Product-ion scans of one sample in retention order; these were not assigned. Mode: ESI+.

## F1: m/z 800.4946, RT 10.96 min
(95.0860, 1) (109.1009, 1) (123.0416, 2) (137.0574, 1) (149.1326, 1) (163.1498, 1) (167.9935, 100) (168.9958, 9) (169.9896, 8) (209.0777, 1) (243.2098, 1) (261.2218, 3) (262.2236, 1) (279.2315, 4) (335.2581, 2) (337.2748, 11) (338.2764, 2) (353.2706, 2) (428.2061, 2) (446.2199, 1) (520.2525, 1) (615.4994, 3) (616.5043, 1) (782.4850, 23) (783.4882, 14) (784.4873, 6) (785.4833, 2) (800.4940, 17)

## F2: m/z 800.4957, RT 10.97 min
(95.0859, 1) (107.0850, 1) (113.0956, 1) (121.1018, 1) (135.1160, 1) (167.9934, 100) (168.9962, 9) (169.9896, 8) (243.2126, 1) (261.2213, 3) (279.2314, 3) (280.2357, 1) (335.2574, 2) (337.2732, 9) (338.2772, 2) (353.2676, 4) (428.2091, 1) (446.2216, 1) (520.2549, 2) (615.5012, 3) (616.5051, 1) (782.4844, 22) (783.4882, 10) (784.4847, 4) (785.4867, 1) (800.4940, 13)

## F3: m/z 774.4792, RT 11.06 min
(109.1017, 4) (123.0419, 9) (123.0792, 6) (137.0571, 9) (137.0944, 4) (161.1310, 4) (167.9930, 100) (168.9954, 7) (169.9874, 7) (179.1052, 4) (195.0993, 5) (197.0801, 5) (209.0791, 10) (211.0941, 4) (223.0952, 5) (237.1107, 5) (259.2044, 4) (277.2145, 5) (313.2746, 14) (327.1440, 4) (333.2420, 8) (351.2547, 8) (385.1810, 4) (396.4213, 5) (401.1742, 4) (756.4692, 26) (757.4715, 8) (774.4789, 21)

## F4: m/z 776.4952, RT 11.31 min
(95.0858, 4) (111.0815, 2) (123.0426, 3) (123.1157, 2) (137.0588, 4) (167.9934, 100) (168.9964, 11) (169.9897, 7) (181.0832, 3) (193.0815, 3) (195.1000, 3) (197.0779, 3) (205.0833, 2) (209.0782, 3) (237.1092, 3) (255.1214, 3) (261.2187, 2) (267.1199, 2) (279.2321, 4) (313.2756, 7) (335.2562, 2) (353.2717, 2) (446.2269, 2) (591.4977, 2) (758.4846, 21) (759.4865, 13) (760.4875, 6) (776.4974, 13)

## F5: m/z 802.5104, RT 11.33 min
(109.1013, 1) (123.0414, 2) (135.1162, 1) (137.0581, 1) (167.9932, 100) (168.9963, 9) (169.9894, 8) (170.9944, 1) (197.0793, 2) (209.0763, 2) (237.1096, 2) (245.2247, 2) (261.2239, 2) (263.2345, 3) (279.2309, 3) (335.2620, 1) (337.2708, 5) (338.2763, 1) (339.2906, 4) (353.2720, 3) (446.2187, 1) (617.5153, 3) (618.5200, 2) (784.5021, 23) (785.5028, 11) (786.5033, 5) (787.4918, 1) (802.5101, 16)

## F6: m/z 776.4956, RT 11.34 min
(95.0861, 2) (109.1021, 3) (113.0963, 2) (123.0400, 3) (123.0798, 3) (123.1187, 2) (135.0123, 2) (149.1311, 2) (163.1475, 2) (167.9933, 100) (168.9958, 6) (169.9887, 6) (179.1066, 2) (181.0836, 2) (209.0787, 2) (261.2194, 2) (279.2310, 8) (313.2740, 14) (314.2771, 4) (335.2592, 4) (353.2694, 4) (385.1833, 2) (428.2128, 2) (446.2188, 2) (758.4808, 22) (759.4853, 13) (760.4875, 4) (776.4931, 14)

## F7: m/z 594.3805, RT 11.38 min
(81.0704, 4) (95.0850, 2) (97.0657, 2) (109.1026, 3) (111.0805, 2) (121.1006, 4) (123.1161, 3) (135.1165, 2) (149.1311, 2) (167.9935, 82) (168.9972, 8) (169.9893, 8) (195.1016, 3) (222.0422, 2) (223.0971, 2) (237.1108, 2) (293.1431, 2) (295.1515, 4) (309.3269, 23) (310.3108, 100) (311.3148, 19) (323.1458, 4) (327.3367, 24) (328.3419, 5) (338.3401, 2) (576.3691, 16) (577.3708, 8) (578.3622, 2)

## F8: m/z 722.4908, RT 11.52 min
(383.1393, 2) (439.2038, 18) (440.2069, 4) (495.2667, 89) (496.2697, 28) (497.2723, 5) (551.3284, 100) (552.3323, 36) (553.3363, 6) (607.3914, 90) (608.3945, 36) (609.3971, 7) (663.4537, 59) (664.4568, 29) (665.4583, 6) (685.4360, 31) (686.4410, 6)

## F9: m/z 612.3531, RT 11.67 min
(123.0411, 46) (123.0799, 25) (137.0576, 23) (151.0744, 49) (165.0897, 24) (167.0691, 17) (167.9935, 100) (181.0837, 44) (193.0839, 23) (195.0988, 19) (197.0784, 32) (209.0774, 19) (221.1176, 24) (237.1084, 25) (255.1210, 26) (295.1507, 26) (307.1496, 17) (311.1482, 44) (323.1448, 26) (327.1404, 20) (329.1577, 28) (351.1771, 19) (427.3503, 21) (445.3689, 84) (446.3721, 22) (459.3306, 54) (594.3486, 75) (595.3428, 20)

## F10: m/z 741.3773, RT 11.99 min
(114.0552, 16) (123.0414, 14) (130.0315, 19) (137.0561, 13) (181.0836, 8) (191.0691, 7) (193.0820, 8) (195.0986, 7) (209.0793, 7) (211.0934, 6) (223.0941, 9) (237.1097, 12) (253.1042, 6) (255.1196, 10) (278.1421, 21) (279.1389, 8) (311.1474, 6) (323.1436, 9) (351.1779, 7) (381.1881, 12) (397.1835, 6) (399.1949, 6) (425.2124, 9) (542.4211, 100) (543.4222, 34) (544.4225, 6) (739.6801, 11) (741.3852, 41)

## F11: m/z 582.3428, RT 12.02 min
(123.0410, 24) (137.0583, 11) (151.0754, 100) (152.0789, 10) (165.0922, 12) (177.0915, 32) (181.0824, 16) (183.0618, 10) (191.1068, 21) (195.0998, 12) (197.0768, 13) (205.1225, 32) (206.1243, 12) (209.0782, 14) (219.1371, 14) (223.0966, 12) (235.1327, 12) (237.1095, 16) (249.1139, 9) (251.1239, 11) (295.1547, 18) (311.1413, 12) (323.1484, 30) (329.1581, 16) (341.1561, 10) (415.3552, 23) (416.3640, 16) (558.0132, 22)

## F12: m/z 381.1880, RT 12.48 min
(121.0613, 33) (123.0420, 59) (125.0217, 14) (137.0572, 23) (163.0717, 19) (179.0695, 31) (179.1051, 21) (183.0641, 14) (193.0827, 36) (195.0986, 35) (209.0773, 100) (221.1159, 14) (223.0940, 39) (225.0732, 14) (235.1315, 20) (237.1092, 57) (249.1073, 16) (251.0879, 13) (251.1273, 15) (291.1559, 17) (293.1364, 14) (307.1520, 18) (321.1324, 25) (323.1440, 25) (361.2031, 13) (379.1746, 32) (379.2054, 17) (381.1837, 52)

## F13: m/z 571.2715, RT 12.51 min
(123.0415, 100) (137.0565, 64) (165.0508, 28) (181.0831, 46) (193.0835, 26) (195.0992, 33) (197.0781, 60) (209.0780, 50) (211.0943, 24) (221.1107, 26) (223.0929, 30) (235.1292, 22) (237.1111, 43) (251.1266, 21) (253.1051, 28) (255.1183, 29) (265.1041, 23) (267.1217, 24) (269.1343, 26) (283.1170, 22) (295.1489, 35) (311.1484, 35) (313.1616, 29) (323.1429, 24) (325.1592, 24) (327.1391, 31) (329.1568, 46) (569.2979, 22)

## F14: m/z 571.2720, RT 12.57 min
(123.0409, 100) (137.0583, 42) (138.0649, 26) (179.0677, 31) (179.1043, 22) (181.0825, 48) (193.0811, 18) (195.0981, 27) (197.0781, 58) (209.0795, 38) (223.0911, 27) (237.1092, 53) (251.1224, 21) (253.1058, 31) (253.1396, 25) (255.1231, 32) (267.1209, 33) (283.1136, 25) (293.1385, 22) (295.1138, 20) (295.1545, 23) (311.1470, 43) (323.1447, 42) (325.1647, 20) (327.1369, 21) (329.1561, 70) (369.1877, 19) (569.2943, 22)

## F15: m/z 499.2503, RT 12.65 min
(121.0636, 21) (123.0415, 100) (137.0549, 35) (165.0545, 16) (177.0883, 22) (179.0678, 36) (179.1044, 19) (181.0839, 38) (193.0829, 41) (195.1001, 29) (197.0764, 49) (209.0768, 33) (223.0924, 39) (235.1310, 17) (237.1099, 54) (239.0873, 17) (251.1235, 20) (253.1031, 27) (253.1414, 16) (255.1188, 23) (267.1165, 18) (277.1431, 15) (295.1498, 30) (325.1632, 15) (367.1715, 17) (369.1876, 22) (497.2345, 19) (497.2764, 17)

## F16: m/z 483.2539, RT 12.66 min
(121.0637, 24) (123.0417, 100) (137.0568, 34) (163.0709, 26) (165.0536, 17) (177.0879, 24) (179.0676, 30) (181.0838, 61) (193.0839, 42) (195.0989, 33) (197.0766, 20) (209.0776, 50) (221.1159, 30) (223.0936, 41) (235.1284, 34) (237.1086, 54) (238.1109, 17) (251.1268, 26) (253.1028, 16) (277.1407, 22) (291.1579, 15) (295.1162, 15) (295.1479, 22) (309.1299, 14) (351.1718, 13) (353.1891, 18) (481.2436, 24) (483.2602, 21)

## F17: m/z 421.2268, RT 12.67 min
(121.0629, 14) (123.0415, 75) (146.9819, 39) (163.0720, 19) (179.0666, 37) (181.0826, 33) (191.0675, 21) (193.0821, 46) (195.0966, 15) (197.0787, 17) (209.0762, 22) (221.0537, 22) (223.0935, 22) (235.1303, 30) (237.1091, 48) (249.1068, 20) (251.0854, 14) (251.1260, 30) (277.1394, 18) (293.1369, 34) (321.1424, 41) (363.1797, 25) (365.1966, 17) (419.1966, 28) (419.2347, 23) (419.2754, 35) (419.3168, 63) (421.2263, 100)

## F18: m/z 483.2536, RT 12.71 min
(121.0622, 20) (123.0413, 100) (137.0566, 42) (163.0716, 23) (165.0509, 22) (177.0870, 36) (179.0665, 34) (181.0845, 66) (193.0843, 36) (195.0974, 42) (197.0777, 18) (209.0775, 65) (221.1139, 24) (223.0933, 50) (235.1302, 41) (237.1077, 78) (239.0876, 18) (251.0918, 18) (251.1269, 29) (253.1067, 31) (255.1186, 28) (267.1219, 27) (277.1416, 24) (295.1160, 18) (295.1509, 33) (307.1548, 21) (481.2696, 31) (483.2546, 32)

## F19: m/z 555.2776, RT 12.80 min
(123.0406, 100) (137.0563, 40) (163.0736, 15) (177.0889, 22) (179.0669, 36) (181.0818, 45) (193.0830, 32) (195.0983, 25) (197.0776, 40) (209.0786, 45) (221.1146, 18) (223.0929, 20) (235.1288, 17) (237.1082, 53) (251.1232, 18) (253.1049, 33) (253.1415, 15) (255.1193, 18) (267.1205, 23) (281.1370, 18) (293.1383, 19) (295.1140, 32) (295.1513, 32) (307.1520, 16) (309.1673, 19) (311.1461, 30) (553.2705, 21) (555.2781, 18)

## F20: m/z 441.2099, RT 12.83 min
(121.0617, 24) (123.0411, 100) (137.0567, 18) (163.0726, 16) (177.0895, 16) (179.0672, 28) (181.0839, 30) (193.0851, 30) (195.0993, 17) (197.0768, 36) (209.0769, 47) (223.0951, 24) (235.0934, 11) (235.1319, 22) (237.1094, 46) (239.0875, 11) (251.0903, 14) (251.1248, 24) (255.1193, 30) (265.1039, 11) (267.1212, 13) (271.1143, 13) (283.1178, 11) (293.1328, 13) (295.1510, 26) (311.1452, 16) (439.2254, 17) (441.2129, 21)

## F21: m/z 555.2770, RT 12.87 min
(123.0423, 100) (125.0183, 17) (137.0579, 50) (177.0874, 30) (179.0691, 34) (179.1042, 28) (181.0821, 38) (193.0827, 32) (195.0997, 46) (197.0797, 48) (209.0774, 35) (211.0960, 19) (221.1140, 19) (223.0928, 18) (237.1081, 70) (251.1247, 46) (253.1041, 22) (255.1216, 21) (293.1357, 21) (295.1121, 24) (295.1517, 51) (307.1479, 20) (309.1329, 24) (309.1654, 19) (311.1462, 33) (323.1512, 18) (553.2804, 22) (555.2787, 28)

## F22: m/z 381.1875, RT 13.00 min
(121.0622, 44) (123.0410, 77) (137.0571, 39) (164.0800, 19) (169.0455, 20) (177.0880, 29) (179.0674, 35) (179.1035, 35) (183.0616, 19) (191.0681, 25) (193.0832, 41) (195.0983, 67) (197.0774, 22) (209.0782, 100) (223.0929, 55) (235.1297, 27) (237.1087, 36) (249.1089, 20) (251.1246, 16) (253.1065, 31) (255.1174, 19) (293.1730, 19) (321.1335, 44) (321.1638, 19) (323.1458, 23) (379.1718, 44) (379.2064, 21) (381.1855, 58)

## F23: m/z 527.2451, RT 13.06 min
(121.0612, 20) (123.0413, 100) (137.0563, 60) (179.0684, 18) (179.1052, 16) (181.0831, 53) (193.0827, 28) (195.1001, 31) (197.0773, 35) (209.0782, 71) (211.0941, 25) (223.0929, 37) (235.1291, 22) (237.1082, 31) (239.0887, 20) (251.1254, 27) (253.1066, 24) (255.1167, 18) (265.1027, 29) (267.1194, 42) (271.1149, 25) (279.1196, 20) (281.1329, 34) (283.1169, 42) (295.1513, 24) (323.1460, 19) (325.1593, 19) (525.2871, 34)

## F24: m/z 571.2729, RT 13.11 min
(123.0416, 100) (137.0575, 63) (164.0818, 24) (181.0825, 57) (193.0836, 30) (195.1004, 29) (197.0789, 51) (209.0789, 43) (221.1162, 23) (223.0952, 34) (235.1304, 34) (237.1092, 56) (239.0868, 23) (253.1025, 47) (267.1193, 37) (281.1346, 23) (283.1144, 25) (295.1148, 29) (295.1503, 37) (309.1293, 24) (309.1696, 23) (311.1468, 51) (313.1618, 29) (323.1477, 32) (325.1642, 35) (327.1406, 25) (329.1571, 41) (569.3132, 30)

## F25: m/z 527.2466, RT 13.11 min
(121.0629, 24) (123.0411, 100) (137.0571, 54) (181.0838, 61) (191.0659, 23) (193.0834, 44) (195.0969, 21) (197.0790, 44) (209.0792, 77) (211.0955, 23) (221.1145, 21) (223.0936, 54) (235.1279, 25) (237.1092, 44) (237.1434, 25) (239.0881, 32) (251.1247, 27) (253.0998, 23) (255.1200, 25) (265.1047, 26) (267.1203, 68) (279.1217, 31) (283.1130, 33) (295.1180, 20) (295.1502, 30) (309.1295, 26) (323.1462, 21) (525.2678, 26)

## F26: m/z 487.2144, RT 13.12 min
(121.0632, 11) (123.0419, 51) (124.0451, 9) (137.0571, 34) (165.0536, 12) (179.0668, 12) (181.0826, 34) (191.0683, 12) (193.0828, 10) (197.0777, 38) (209.0786, 100) (210.0818, 10) (211.0958, 10) (221.1149, 12) (223.0949, 25) (235.1285, 10) (237.1106, 18) (239.1255, 9) (253.1039, 11) (255.1188, 19) (265.1047, 11) (267.1203, 21) (281.1344, 10) (283.1142, 18) (325.1611, 12) (485.2356, 10) (485.2740, 18) (487.2181, 10)

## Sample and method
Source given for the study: food metagenome
MS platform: maXis
Preparation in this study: Ethanol extraction; C18 reversed-phase UHPLC; Bruker maXis Impact QTOF, positive polarity, LC-MS and LC-MS/MS.
Material: food
Setting: Amazon food
Food: Rice
Method: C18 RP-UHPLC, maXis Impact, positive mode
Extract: ethanol
Study: UrbanizationGradient Foods
